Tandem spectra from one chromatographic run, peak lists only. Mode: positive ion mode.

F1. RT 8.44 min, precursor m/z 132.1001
> 86.094 100
> 87.097 7
> 89.009 7
> 90.052 5
> 94.864 2
> 98.970 3
> 109.017 4
> 112.026 5
> 122.018 4
> 132.100 67

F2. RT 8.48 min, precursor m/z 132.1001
> 86.094 75
> 87.096 9
> 89.058 5
> 90.900 5
> 93.019 6
> 98.022 5
> 115.998 4
> 132.099 100

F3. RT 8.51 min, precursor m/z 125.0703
> 74.935 48
> 81.048 55
> 84.956 100
> 102.985 45
> 116.971 28

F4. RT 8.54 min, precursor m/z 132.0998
> 86.094 100
> 87.097 10
> 87.874 3
> 90.900 3
> 113.960 16
> 115.961 5
> 120.026 5
> 132.100 77

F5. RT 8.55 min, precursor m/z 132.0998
> 86.094 100
> 88.038 4
> 96.994 5
> 97.989 4
> 113.960 8
> 124.016 3
> 132.100 63

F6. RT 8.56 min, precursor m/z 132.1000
> 86.094 79
> 87.097 3
> 112.988 4
> 113.960 4
> 114.965 4
> 130.048 5
> 132.100 100

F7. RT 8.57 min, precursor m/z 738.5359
> 124.993 8
> 126.019 21
> 159.094 5
> 159.113 6
> 184.071 100
> 185.077 8
> 213.163 6
> 231.174 6
> 337.255 9
> 338.255 8
> 462.261 21
> 463.272 9
> 480.283 43
> 481.280 15
> 498.294 15
> 734.571 21
> 735.571 39
> 736.586 11

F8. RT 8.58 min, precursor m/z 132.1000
> 86.093 85
> 87.097 5
> 88.005 5
> 101.022 7
> 108.958 4
> 113.961 5
> 121.962 5
> 122.962 5
> 132.101 100

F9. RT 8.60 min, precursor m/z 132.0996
> 86.093 73
> 109.025 6
> 112.026 5
> 113.961 11
> 121.961 3
> 132.100 100

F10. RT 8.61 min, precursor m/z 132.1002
> 86.093 70
> 90.902 4
> 97.989 5
> 112.026 19
> 119.030 9
> 132.100 100

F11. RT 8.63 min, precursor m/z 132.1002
> 86.093 78
> 87.099 7
> 112.023 7
> 113.961 4
> 118.896 3
> 121.027 5
> 132.100 100

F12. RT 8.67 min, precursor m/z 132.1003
> 86.094 96
> 87.098 8
> 98.013 6
> 99.018 4
> 113.956 4
> 115.961 7
> 132.100 100

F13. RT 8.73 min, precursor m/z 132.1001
> 86.093 89
> 88.978 3
> 90.900 3
> 111.025 5
> 112.026 7
> 113.957 5
> 130.006 3
> 132.100 100

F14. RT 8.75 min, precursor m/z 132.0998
> 86.053 5
> 86.094 85
> 90.901 4
> 97.010 5
> 103.954 5
> 113.962 6
> 120.024 3
> 121.033 4
> 132.100 100

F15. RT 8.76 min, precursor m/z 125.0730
> 80.999 17
> 84.957 24
> 115.962 23
> 116.968 22
> 117.024 23
> 125.072 100

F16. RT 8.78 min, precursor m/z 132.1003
> 81.067 5
> 86.094 92
> 87.085 4
> 90.899 9
> 90.946 4
> 105.068 4
> 120.012 5
> 121.962 4
> 132.101 100

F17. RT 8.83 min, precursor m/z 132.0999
> 86.093 71
> 112.024 4
> 113.961 13
> 115.960 6
> 132.101 100

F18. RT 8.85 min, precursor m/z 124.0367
> 100.030 5
> 124.038 100

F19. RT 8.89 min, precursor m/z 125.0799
> 80.040 33
> 84.956 100
> 102.963 15
> 114.902 18
> 115.961 29

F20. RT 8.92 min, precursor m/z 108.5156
> 77.995 41
> 86.005 36
> 86.999 100
> 98.009 39

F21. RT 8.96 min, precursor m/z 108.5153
> 87.001 100
> 87.993 15
> 96.007 42
> 99.007 10

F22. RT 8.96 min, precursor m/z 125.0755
> 84.955 13
> 96.041 19
> 102.969 19
> 116.968 15
> 125.074 100

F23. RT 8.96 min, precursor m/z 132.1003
> 74.929 4
> 86.003 4
> 86.093 100
> 87.097 6
> 89.935 3
> 90.898 3
> 113.961 3
> 121.969 2
> 132.099 59

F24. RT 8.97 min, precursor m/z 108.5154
> 87.001 100
> 96.007 41
> 100.937 13
> 106.007 18

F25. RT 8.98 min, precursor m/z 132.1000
> 86.093 100
> 88.002 6
> 89.000 6
> 90.011 5
> 100.016 6
> 106.008 7
> 111.017 6
> 112.023 5
> 121.028 9
> 121.944 3
> 121.966 8
> 132.100 71

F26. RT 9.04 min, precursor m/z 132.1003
> 86.093 100
> 86.934 4
> 92.944 2
> 112.024 5
> 113.961 4
> 114.089 5
> 121.961 2
> 132.100 89

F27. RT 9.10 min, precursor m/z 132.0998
> 86.093 82
> 112.025 7
> 118.964 5
> 120.020 6
> 132.101 100

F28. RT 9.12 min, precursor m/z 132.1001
> 86.094 100
> 87.058 5
> 87.101 6
> 117.958 5
> 132.100 67

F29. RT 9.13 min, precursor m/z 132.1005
> 86.094 52
> 90.900 7
> 105.014 5
> 113.961 6
> 115.960 3
> 132.100 100

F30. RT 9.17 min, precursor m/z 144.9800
> 84.957 7
> 100.076 6
> 105.069 5
> 121.964 100
> 122.018 4
> 123.954 5
> 128.068 2
> 131.961 23
> 144.982 37

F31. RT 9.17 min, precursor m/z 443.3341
> 214.959 4
> 292.937 3
> 332.048 3
> 337.179 4
> 339.219 10
> 341.321 4
> 357.199 4
> 357.232 5
> 365.309 3
> 397.263 3
> 399.773 11
> 404.262 5
> 405.271 4
> 408.306 7
> 409.188 5
> 409.770 3
> 413.235 3
> 443.330 100

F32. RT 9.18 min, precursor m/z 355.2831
> 83.082 12
> 85.062 8
> 105.056 14
> 113.073 12
> 127.091 10
> 133.992 17
> 210.054 12
> 216.903 12
> 241.061 8
> 252.912 10
> 263.244 18
> 269.939 8
> 283.279 11
> 318.293 8
> 331.299 16
> 338.119 11
> 350.332 12
> 355.283 100

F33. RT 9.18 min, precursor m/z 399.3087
> 166.061 7
> 243.095 9
> 253.962 8
> 257.129 7
> 313.165 6
> 313.199 7
> 331.212 8
> 331.960 7
> 337.215 7
> 338.767 6
> 339.222 20
> 340.222 17
> 343.165 6
> 357.229 7
> 377.137 12
> 397.288 8
> 397.402 8
> 399.309 100

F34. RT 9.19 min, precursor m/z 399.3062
> 125.129 5
> 221.151 6
> 222.076 5
> 246.914 5
> 288.926 6
> 292.854 7
> 328.939 7
> 339.220 30
> 340.227 10
> 343.854 6
> 344.182 7
> 353.194 6
> 357.228 12
> 358.244 9
> 374.818 6
> 394.171 5
> 397.097 6
> 399.306 100

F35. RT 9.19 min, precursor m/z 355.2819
> 151.014 7
> 164.150 6
> 179.970 4
> 204.910 11
> 218.855 9
> 230.136 8
> 238.972 7
> 273.137 10
> 297.154 7
> 300.923 7
> 308.158 6
> 311.900 5
> 313.293 6
> 337.202 6
> 355.280 100

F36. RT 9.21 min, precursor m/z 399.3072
> 109.087 5
> 121.101 4
> 175.012 5
> 179.959 7
> 199.073 4
> 243.024 5
> 297.819 5
> 315.162 5
> 321.199 4
> 331.215 9
> 335.940 6
> 339.216 18
> 340.225 6
> 353.013 5
> 357.220 9
> 377.784 4
> 397.310 7
> 399.306 100

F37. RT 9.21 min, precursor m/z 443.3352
> 98.988 7
> 105.044 5
> 125.034 7
> 163.010 6
> 247.988 5
> 307.236 5
> 311.252 5
> 321.226 6
> 339.211 6
> 340.229 5
> 377.253 6
> 399.748 6
> 400.317 6
> 401.235 7
> 420.810 6
> 436.055 5
> 440.233 6
> 443.335 100

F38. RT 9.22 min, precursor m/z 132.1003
> 74.933 2
> 86.092 63
> 93.017 3
> 98.019 5
> 109.013 4
> 111.018 3
> 132.099 100

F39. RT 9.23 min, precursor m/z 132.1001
> 86.095 100
> 90.899 3
> 91.016 5
> 97.008 3
> 112.015 8
> 113.055 5
> 113.073 4
> 113.957 6
> 115.942 3
> 121.963 16
> 132.099 92

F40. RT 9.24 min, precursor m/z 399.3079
> 95.083 8
> 171.013 8
> 181.964 10
> 183.994 7
> 215.987 6
> 237.945 7
> 269.949 7
> 277.090 8
> 295.201 8
> 321.208 11
> 331.215 9
> 337.181 7
> 339.221 47
> 348.958 7
> 357.233 13
> 357.734 9
> 358.252 16
> 399.306 100

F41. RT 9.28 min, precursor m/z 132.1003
> 86.093 77
> 87.090 3
> 111.017 7
> 115.953 4
> 121.026 4
> 121.103 4
> 132.099 100

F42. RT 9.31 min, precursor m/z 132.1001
> 86.093 78
> 87.097 13
> 90.902 3
> 93.018 3
> 100.011 2
> 109.014 4
> 111.019 6
> 112.025 3
> 113.962 8
> 115.960 5
> 121.035 3
> 121.967 6
> 132.100 100

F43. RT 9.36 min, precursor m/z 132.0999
> 86.093 86
> 87.099 4
> 111.015 6
> 112.018 3
> 113.027 6
> 113.959 8
> 116.973 3
> 121.028 3
> 121.965 2
> 122.037 3
> 132.100 100

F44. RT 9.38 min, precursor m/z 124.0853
> 79.019 5
> 84.958 10
> 100.954 5
> 102.944 8
> 102.969 4
> 113.033 8
> 124.084 100

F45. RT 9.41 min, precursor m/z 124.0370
> 83.060 7
> 113.963 4
> 115.965 4
> 124.038 100

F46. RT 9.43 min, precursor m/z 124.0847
> 82.104 9
> 84.958 6
> 96.045 5
> 102.966 5
> 103.020 6
> 112.029 7
> 121.958 6
> 124.086 100

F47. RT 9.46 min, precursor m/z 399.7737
> 86.094 19
> 151.013 11
> 204.081 17
> 206.991 11
> 221.119 12
> 237.891 12
> 285.144 12
> 319.204 12
> 321.220 16
> 331.215 18
> 339.218 100
> 340.227 14
> 357.228 19
> 379.749 13
> 380.308 17
> 388.759 12
> 389.253 12
> 399.769 22

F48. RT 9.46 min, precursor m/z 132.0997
> 86.093 100
> 89.873 8
> 98.970 5
> 99.020 6
> 112.012 4
> 113.959 11
> 117.932 5
> 120.024 11
> 132.102 74

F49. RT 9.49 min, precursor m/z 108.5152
> 86.004 96
> 86.998 93
> 90.945 100
> 99.947 75

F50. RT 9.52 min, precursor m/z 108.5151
> 87.002 64
> 98.013 100

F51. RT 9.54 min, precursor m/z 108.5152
> 82.995 81
> 95.009 72
> 96.009 100
> 97.985 61
> 99.945 61

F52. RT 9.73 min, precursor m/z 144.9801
> 98.982 6
> 116.982 9
> 121.964 100
> 122.019 7
> 123.970 9
> 125.978 5
> 131.958 7
> 144.978 38

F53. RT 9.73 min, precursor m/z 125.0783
> 78.034 71
> 80.045 58
> 84.956 53
> 88.022 100
> 102.970 71
> 115.021 92
> 116.950 68

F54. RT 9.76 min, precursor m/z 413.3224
> 86.097 7
> 131.000 7
> 148.937 9
> 157.015 7
> 175.071 9
> 209.014 9
> 243.139 8
> 253.147 10
> 321.208 9
> 339.221 14
> 347.183 9
> 350.374 10
> 357.220 7
> 370.713 9
> 371.250 7
> 388.008 6
> 403.749 6
> 413.322 100

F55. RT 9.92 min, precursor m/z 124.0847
> 115.965 9
> 116.970 5
> 119.033 5
> 124.085 100

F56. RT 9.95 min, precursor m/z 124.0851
> 79.050 6
> 80.047 6
> 110.948 3
> 116.969 3
> 124.084 100

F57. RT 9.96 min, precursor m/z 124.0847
> 84.956 3
> 96.079 3
> 112.032 4
> 115.959 2
> 116.968 3
> 119.951 5
> 124.085 100

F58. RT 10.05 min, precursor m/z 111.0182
> 77.994 9
> 79.994 9
> 83.994 10
> 87.000 62
> 88.002 59
> 88.999 48
> 90.053 11
> 96.005 27
> 97.008 100
> 97.090 21
> 98.015 15
> 99.009 12
> 100.000 16
> 101.007 16
> 106.011 64
> 107.008 25
> 109.014 32

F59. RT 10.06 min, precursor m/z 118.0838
> 93.943 5
> 94.009 7
> 100.074 11
> 118.083 100

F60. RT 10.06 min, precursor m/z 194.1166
> 96.087 9
> 109.064 10
> 135.042 21
> 151.947 7
> 152.082 18
> 153.052 13
> 169.954 10
> 170.962 6
> 176.080 9
> 194.114 100

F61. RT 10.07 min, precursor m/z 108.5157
> 87.001 100
> 98.011 30
> 106.013 39

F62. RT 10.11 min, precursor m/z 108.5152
> 86.003 48
> 87.002 73
> 96.007 100
> 96.023 38

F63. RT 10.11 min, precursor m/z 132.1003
> 85.999 7
> 86.064 6
> 86.093 84
> 87.095 15
> 97.009 7
> 112.026 4
> 132.100 100

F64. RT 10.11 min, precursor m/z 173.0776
> 90.900 8
> 127.972 14
> 130.060 16
> 131.926 9
> 144.983 11
> 151.936 6
> 153.960 15
> 173.076 100

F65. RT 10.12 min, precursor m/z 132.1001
> 86.094 97
> 101.005 3
> 111.020 2
> 112.017 6
> 113.962 3
> 115.951 3
> 121.964 3
> 123.964 3
> 132.101 100

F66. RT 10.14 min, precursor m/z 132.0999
> 78.993 6
> 83.028 6
> 86.093 93
> 87.051 4
> 87.096 10
> 97.006 5
> 98.002 6
> 100.010 6
> 106.011 10
> 132.099 100

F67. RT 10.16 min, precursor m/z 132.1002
> 86.093 100
> 87.099 11
> 87.861 3
> 103.957 5
> 109.015 5
> 113.963 6
> 116.001 6
> 121.960 9
> 132.100 97

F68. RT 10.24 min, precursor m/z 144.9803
> 119.974 8
> 120.978 10
> 121.963 100
> 123.962 28
> 144.980 75

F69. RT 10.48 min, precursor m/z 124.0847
> 116.968 2
> 124.085 100

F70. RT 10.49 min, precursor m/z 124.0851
> 82.941 2
> 83.057 4
> 99.046 5
> 115.963 3
> 124.084 100

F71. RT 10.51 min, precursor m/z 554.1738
> 207.035 8
> 223.062 47
> 224.064 10
> 225.041 20
> 241.080 8
> 266.998 9
> 281.048 11
> 285.014 23
> 297.084 15
> 298.094 13
> 299.065 24
> 300.063 8
> 301.059 8
> 355.074 17
> 371.102 100
> 372.107 20
> 373.086 20
> 536.986 10

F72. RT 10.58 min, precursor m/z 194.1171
> 89.057 8
> 135.047 31
> 137.059 5
> 149.081 5
> 151.945 7
> 189.127 13
> 194.114 100

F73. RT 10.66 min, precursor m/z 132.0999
> 86.072 3
> 86.093 87
> 87.097 5
> 105.019 4
> 111.020 4
> 114.090 2
> 120.964 3
> 121.963 6
> 132.099 100

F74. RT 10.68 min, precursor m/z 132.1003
> 86.093 56
> 109.019 3
> 111.014 2
> 115.949 2
> 115.967 3
> 121.962 5
> 122.023 2
> 132.100 100

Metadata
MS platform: maXis
Method: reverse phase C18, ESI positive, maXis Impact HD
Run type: blank
Study: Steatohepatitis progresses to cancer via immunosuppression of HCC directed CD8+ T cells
